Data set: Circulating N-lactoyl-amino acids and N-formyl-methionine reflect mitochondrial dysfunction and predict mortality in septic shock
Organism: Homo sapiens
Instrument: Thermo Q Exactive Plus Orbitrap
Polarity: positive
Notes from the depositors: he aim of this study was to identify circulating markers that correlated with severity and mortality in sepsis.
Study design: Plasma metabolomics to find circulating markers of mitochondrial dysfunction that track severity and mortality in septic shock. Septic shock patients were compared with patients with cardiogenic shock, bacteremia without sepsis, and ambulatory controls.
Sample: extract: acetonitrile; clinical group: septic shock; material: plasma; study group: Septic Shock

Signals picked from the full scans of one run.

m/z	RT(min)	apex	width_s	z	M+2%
118.086	5.68	3.5e5	8	-	-
229.155	5.68	3.1e5	6	-	-
84.044	5.68	1.9e5	7	-	-
194.117	5.68	1.3e5	9	-	-
83.060	5.69	6.5e5	5	-	-
203.070	5.69	3.0e5	7	-	-
144.102	5.69	2.0e5	6	-	-
291.128	5.71	1.1e6	5	-	-
176.041	5.71	1.1e6	5	-	-
628.959	5.71	9.3e5	6	-	-
122.964	5.71	8.4e5	5	-	-
357.157	5.71	7.7e5	5	-	-
134.019	5.71	7.4e5	6	-	-
410.038	5.71	7.2e5	6	-	-
203.973	5.71	6.5e5	5	-	-
348.100	5.71	5.7e5	8	-	-
84.081	5.71	4.6e5	8	-	-
156.042	5.71	3.7e5	13	-	-
337.036	5.73	1.1e6	6	-	-
301.035	5.73	9.7e5	6	-	-
575.977	5.73	9.3e5	10	-	-
587.958	5.73	6.6e5	5	-	-
669.960	5.73	5.3e5	10	-	-
439.160	5.73	5.1e5	13	-	-
882.954	5.73	4.2e5	7	-	-
751.963	5.73	4.2e5	9	-	-
858.993	5.73	4.0e5	7	-	-
532.981	5.73	3.8e5	8	-	-
186.979	5.73	3.0e5	18	-	-
391.980	5.75	1.2e6	6	-	-
241.999	5.75	1.1e6	6	-	-
75.444	5.75	1.1e6	5	-	-
694.025	5.75	1.0e6	5	-	-
555.986	5.75	1.0e6	6	-	-
553.980	5.75	9.9e5	5	-	-
535.497	5.75	8.9e5	5	-	-
778.034	5.75	8.1e5	5	-	-
776.991	5.75	7.8e5	7	-	-
637.990	5.75	7.7e5	5	-	-
616.496	5.75	7.6e5	5	1	-
635.982	5.75	7.5e5	5	-	-
269.022	5.75	7.5e5	24	-	-
657.979	5.75	7.1e5	8	-	-
473.984	5.75	7.1e5	5	-	-
576.498	5.75	6.7e5	5	-	-
717.986	5.75	6.6e5	6	-	-
78.046	5.75	6.5e5	7	-	-
299.984	5.75	6.1e5	5	-	-
471.976	5.75	6.0e5	6	-	-
622.977	5.75	5.9e5	9	-	-
301.990	5.75	5.3e5	6	-	-
860.038	5.75	5.2e5	5	-	-
698.981	5.75	5.2e5	9	-	-
76.039	5.75	5.0e5	7	-	-
534.494	5.75	4.9e5	6	-	-
629.481	5.75	4.8e5	6	-	-
272.007	5.75	4.8e5	33	-	-
858.030	5.75	4.4e5	5	-	-
546.474	5.75	4.1e5	5	-	-
165.100	5.75	3.6e5	7	-	-
780.985	5.75	3.1e5	8	-	-
324.996	5.75	2.2e5	8	-	-
862.987	5.75	2.0e5	7	-	-
638.012	5.77	9.8e5	10	-	-
568.992	5.77	9.4e5	11	-	-
186.984	5.77	8.2e5	7	-	-
527.991	5.77	6.6e5	13	-	-
650.996	5.77	5.7e5	10	-	-
691.997	5.77	5.3e5	14	2	-
534.975	5.77	5.0e5	9	2	-
704.980	5.77	5.0e5	9	-	-
547.477	5.77	4.7e5	5	-	-
430.104	5.77	4.3e5	8	-	-
350.973	5.77	4.3e5	10	-	-
940.995	5.77	3.2e5	7	-	-
93.667	5.77	2.8e5	16	-	-
147.003	5.77	2.0e5	9	-	-
187.003	5.79	1.0e6	37	-	-
763.021	5.79	9.0e5	11	-	-
761.518	5.79	6.7e5	10	-	-
843.521	5.79	6.1e5	7	-	-
268.848	5.79	5.8e5	16	-	-
884.021	5.79	5.4e5	13	2	-
104.977	5.79	4.1e5	20	-	-
518.015	5.79	3.3e5	16	-	-
469.448	5.79	3.2e5	8	-	-
105.042	5.79	3.0e5	34	-	-
850.440	5.79	2.9e5	9	-	-
966.526	5.79	2.4e5	8	-	-
907.983	5.81	1.1e6	9	1	-
802.020	5.81	1.0e6	9	2	-
826.481	5.81	8.4e5	8	-	-
418.989	5.81	8.3e5	20	-	-
896.002	5.81	8.2e5	13	2	-
432.981	5.81	5.8e5	8	-	-
84.556	5.81	5.7e5	11	-	-
186.909	5.81	4.3e5	16	-	-
891.444	5.81	3.4e5	8	-	-
128.947	5.81	3.0e5	10	-	-
354.009	5.81	2.6e5	11	-	-
